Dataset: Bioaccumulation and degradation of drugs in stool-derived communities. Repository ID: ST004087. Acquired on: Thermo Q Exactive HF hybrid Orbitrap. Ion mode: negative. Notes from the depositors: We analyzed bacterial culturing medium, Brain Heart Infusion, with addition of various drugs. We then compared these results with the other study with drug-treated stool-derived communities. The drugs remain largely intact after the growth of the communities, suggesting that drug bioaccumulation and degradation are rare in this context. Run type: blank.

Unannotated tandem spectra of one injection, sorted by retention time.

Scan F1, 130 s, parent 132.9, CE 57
(52.9,6.2) (62.5,6.0) (71.0,5.6) (71.9,6.3) (91.1,6.8) (107.1,6.1) (132.9,100.0)

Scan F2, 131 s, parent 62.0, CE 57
(62.0,100.0)

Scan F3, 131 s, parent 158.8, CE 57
(50.9,10.5) (50.9,11.7) (55.1,11.8) (60.1,11.7) (84.0,12.6) (99.3,11.7) (158.8,100.0)

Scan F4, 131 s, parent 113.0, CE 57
(69.0,100.0) (113.0,3.9)

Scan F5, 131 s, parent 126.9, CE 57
(69.4,18.3) (81.3,21.5) (89.9,23.4) (104.2,18.5) (118.5,18.3) (126.9,100.0)

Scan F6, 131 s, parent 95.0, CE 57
(77.0,100.0) (81.9,36.7) (95.0,56.9) (95.0,78.4)

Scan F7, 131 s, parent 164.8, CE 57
(55.5,2.5) (95.8,2.1) (112.1,2.2) (120.1,2.4) (164.8,100.0)

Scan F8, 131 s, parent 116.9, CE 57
(52.7,8.3) (53.9,7.6) (59.3,7.5) (63.9,7.7) (66.4,6.9) (69.2,7.6) (73.0,19.0) (84.4,8.0) (99.9,69.8) (116.9,100.0)

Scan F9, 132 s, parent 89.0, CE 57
(51.3,42.7) (89.0,100.0)

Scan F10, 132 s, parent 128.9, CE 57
(68.2,17.3) (78.9,17.0) (121.4,19.0) (128.9,100.0)

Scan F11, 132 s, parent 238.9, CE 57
(55.0,10.2) (59.2,9.1) (64.8,10.2) (69.0,43.1) (71.7,12.0) (113.0,27.1) (132.1,10.6) (144.9,100.0) (186.1,11.3) (238.9,33.9)

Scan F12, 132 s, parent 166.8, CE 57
(56.3,3.8) (80.7,3.5) (104.9,3.6) (118.1,3.7) (118.5,4.1) (162.2,4.0) (166.8,100.0)

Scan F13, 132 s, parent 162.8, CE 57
(162.8,1.7) (162.8,100.0) (162.9,2.0)

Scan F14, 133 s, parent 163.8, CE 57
(147.0,5.7) (163.8,100.0) (164.1,6.7)

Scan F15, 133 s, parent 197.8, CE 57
(160.8,35.5) (162.8,100.0) (197.8,77.1)

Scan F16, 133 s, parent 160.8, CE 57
(80.0,0.7) (160.8,1.7) (160.8,100.0) (160.9,1.8) (160.9,0.7)

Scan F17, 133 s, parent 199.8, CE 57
(162.8,92.0) (164.8,82.3) (199.8,100.0)

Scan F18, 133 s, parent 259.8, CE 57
(183.9,3.7) (184.9,9.5) (186.9,23.6) (202.9,10.4) (204.9,26.4) (221.8,100.0) (223.8,68.6) (259.8,11.2)

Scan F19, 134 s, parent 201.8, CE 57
(164.8,100.0) (166.8,30.2) (201.8,66.7) (201.8,4.2)

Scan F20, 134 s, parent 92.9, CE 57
(75.1,27.8) (75.5,27.2) (92.9,100.0)

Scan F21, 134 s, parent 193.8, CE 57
(66.8,3.2) (155.0,3.8) (158.8,100.0) (170.8,3.5) (177.0,3.9) (193.8,44.3)

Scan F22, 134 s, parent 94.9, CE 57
(57.4,56.8) (67.4,54.0) (69.3,50.6) (70.7,57.4) (75.9,52.5) (77.8,54.6) (91.4,61.5) (94.9,100.0)

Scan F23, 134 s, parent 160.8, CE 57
(160.8,1.1) (160.8,100.0) (160.9,1.8) (160.9,0.7)

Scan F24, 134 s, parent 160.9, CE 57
(50.0,0.5) (156.2,0.6) (160.8,1.4) (160.8,100.0) (160.9,2.1)

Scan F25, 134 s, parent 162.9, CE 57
(162.8,2.1) (162.8,100.0) (162.9,1.5)

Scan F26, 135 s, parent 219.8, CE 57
(66.0,1.9) (84.7,1.8) (97.1,1.9) (183.9,3.0) (184.9,13.3) (191.9,2.0) (198.9,1.9) (202.9,21.5) (219.8,100.0)

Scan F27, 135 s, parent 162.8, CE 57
(162.8,2.0) (162.8,0.9) (162.8,100.0) (162.9,2.0)

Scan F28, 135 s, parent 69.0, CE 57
(51.8,7.0) (69.0,100.0)

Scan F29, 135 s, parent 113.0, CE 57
(69.0,100.0) (113.0,4.0)

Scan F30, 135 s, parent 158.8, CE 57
(83.6,2.0) (88.3,2.1) (111.4,2.2) (130.0,2.5) (158.8,100.0)

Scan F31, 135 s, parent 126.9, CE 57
(79.4,9.1) (109.9,9.1) (126.9,100.0)

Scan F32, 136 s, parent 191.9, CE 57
(51.0,8.8) (62.0,43.4) (67.5,9.5) (145.9,94.8) (153.5,12.2) (163.9,100.0) (191.9,26.9)

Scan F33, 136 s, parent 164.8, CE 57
(57.7,1.4) (62.2,1.1) (64.2,1.6) (106.7,1.6) (115.1,1.5) (145.3,1.4) (164.8,100.0) (164.9,1.7)

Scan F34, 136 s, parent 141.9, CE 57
(84.0,29.5) (104.9,20.9) (141.9,100.0)

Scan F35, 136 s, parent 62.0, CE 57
(61.5,1.2) (62.0,100.0)

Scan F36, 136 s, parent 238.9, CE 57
(55.5,15.1) (69.0,31.2) (78.3,14.9) (84.0,13.7) (93.6,14.6) (97.8,14.1) (107.6,14.0) (109.8,15.7) (113.0,35.6) (144.9,100.0) (159.1,16.7) (189.2,16.1) (210.9,17.7) (225.0,16.2) (238.9,45.4)

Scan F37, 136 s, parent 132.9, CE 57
(81.0,5.4) (118.5,5.5) (132.9,100.0)

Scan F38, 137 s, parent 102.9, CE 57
(59.0,95.6) (69.7,96.6) (87.9,100.0) (89.1,92.4)

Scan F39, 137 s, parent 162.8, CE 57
(88.0,0.8) (111.9,0.7) (162.8,2.0) (162.8,100.0) (162.9,2.0)

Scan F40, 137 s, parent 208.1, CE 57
(62.0,18.4) (72.0,8.4) (74.0,6.9) (75.0,14.5) (77.7,5.8) (91.0,5.9) (105.8,7.3) (120.1,39.1) (121.1,38.6) (129.3,8.3) (140.0,6.7) (164.1,9.0) (167.1,7.1) (198.5,8.3) (208.1,100.0)

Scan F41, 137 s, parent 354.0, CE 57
(67.2,25.9) (87.9,28.8) (110.6,22.5) (135.1,35.8) (218.0,33.2) (221.9,27.3) (264.0,70.3) (268.4,24.4) (280.0,27.6) (308.0,100.0) (326.0,39.2)

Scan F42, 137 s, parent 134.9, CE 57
(51.5,4.1) (52.0,4.1) (62.6,3.9) (76.9,4.7) (84.9,4.5) (116.7,4.7) (134.9,100.0)

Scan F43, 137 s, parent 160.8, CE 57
(82.1,0.8) (160.8,1.9) (160.8,100.0) (160.9,1.2)

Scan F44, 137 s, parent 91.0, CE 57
(61.9,97.3) (65.1,79.9) (68.1,100.0) (72.0,86.3) (73.9,77.3)

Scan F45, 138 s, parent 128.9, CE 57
(51.0,21.8) (62.4,26.3) (74.8,24.1) (84.0,33.1) (128.9,100.0)

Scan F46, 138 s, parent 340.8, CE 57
(59.7,16.7) (101.0,15.4) (123.4,15.1) (150.9,64.1) (166.9,22.9) (184.9,20.9) (224.9,100.0) (226.1,13.8) (268.9,51.0) (293.0,14.6) (296.8,19.8) (312.8,44.4)

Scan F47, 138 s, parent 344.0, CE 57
(70.6,89.1) (82.7,81.9) (83.6,85.1) (190.9,100.0) (190.9,91.3) (193.3,98.0) (218.2,99.4) (262.5,94.2) (298.0,90.5)

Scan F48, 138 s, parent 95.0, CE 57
(57.6,32.8) (70.9,29.2) (71.6,33.2) (77.0,98.2) (77.0,31.3) (78.4,32.5) (80.4,29.5) (95.0,100.0) (95.0,44.5)

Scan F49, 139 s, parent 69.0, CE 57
(52.9,4.0) (62.2,4.2) (69.0,100.0)

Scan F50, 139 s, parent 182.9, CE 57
(60.8,11.7) (61.8,11.1) (63.4,9.7) (69.1,9.4) (83.9,9.5) (94.9,100.0) (138.9,58.3) (154.7,11.7)

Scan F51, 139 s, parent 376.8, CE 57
(54.7,76.6) (63.8,77.2) (67.7,80.6) (70.3,79.8) (85.2,74.6) (94.8,84.6) (105.6,81.8) (154.7,100.0)

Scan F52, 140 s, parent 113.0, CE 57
(69.0,100.0) (113.0,4.2)

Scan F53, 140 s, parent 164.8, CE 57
(95.8,2.2) (161.8,2.4) (164.8,100.0) (164.9,2.9)

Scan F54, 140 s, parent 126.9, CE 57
(57.6,12.9) (68.8,13.5) (69.4,13.2) (89.6,10.5) (98.2,11.0) (108.1,14.0) (113.8,13.0) (126.9,100.0) (126.9,14.4)

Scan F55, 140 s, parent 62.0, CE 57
(62.0,100.0)

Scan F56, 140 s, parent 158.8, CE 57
(51.0,10.5) (57.9,12.5) (59.9,11.5) (66.4,12.2) (76.2,11.3) (84.0,11.7) (98.5,12.4) (158.8,100.0)

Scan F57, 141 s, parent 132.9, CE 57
(51.1,5.5) (66.1,6.2) (84.0,6.0) (91.1,6.7) (91.2,5.3) (115.1,5.8) (123.4,6.4) (132.9,100.0)

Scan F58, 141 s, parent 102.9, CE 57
(72.5,68.9) (86.1,60.2) (86.2,59.2) (87.9,100.0)

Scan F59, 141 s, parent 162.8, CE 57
(104.9,0.7) (162.8,1.1) (162.8,1.0) (162.8,100.0) (162.9,1.1) (162.9,1.4)

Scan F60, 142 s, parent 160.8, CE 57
(86.9,0.7) (160.8,1.4) (160.8,100.0) (160.9,1.8) (160.9,0.9)

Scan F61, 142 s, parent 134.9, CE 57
(53.8,4.0) (81.6,5.3) (110.4,4.7) (110.5,4.5) (134.9,100.0)

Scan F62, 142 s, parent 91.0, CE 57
(58.3,88.8) (64.4,79.0) (72.0,91.1) (80.3,100.0)

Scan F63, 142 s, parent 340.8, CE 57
(52.2,7.1) (54.3,7.4) (57.1,8.2) (150.9,64.8) (166.9,38.3) (168.9,18.2) (184.9,13.5) (208.9,11.7) (224.9,100.0) (268.9,50.2) (312.8,56.1)
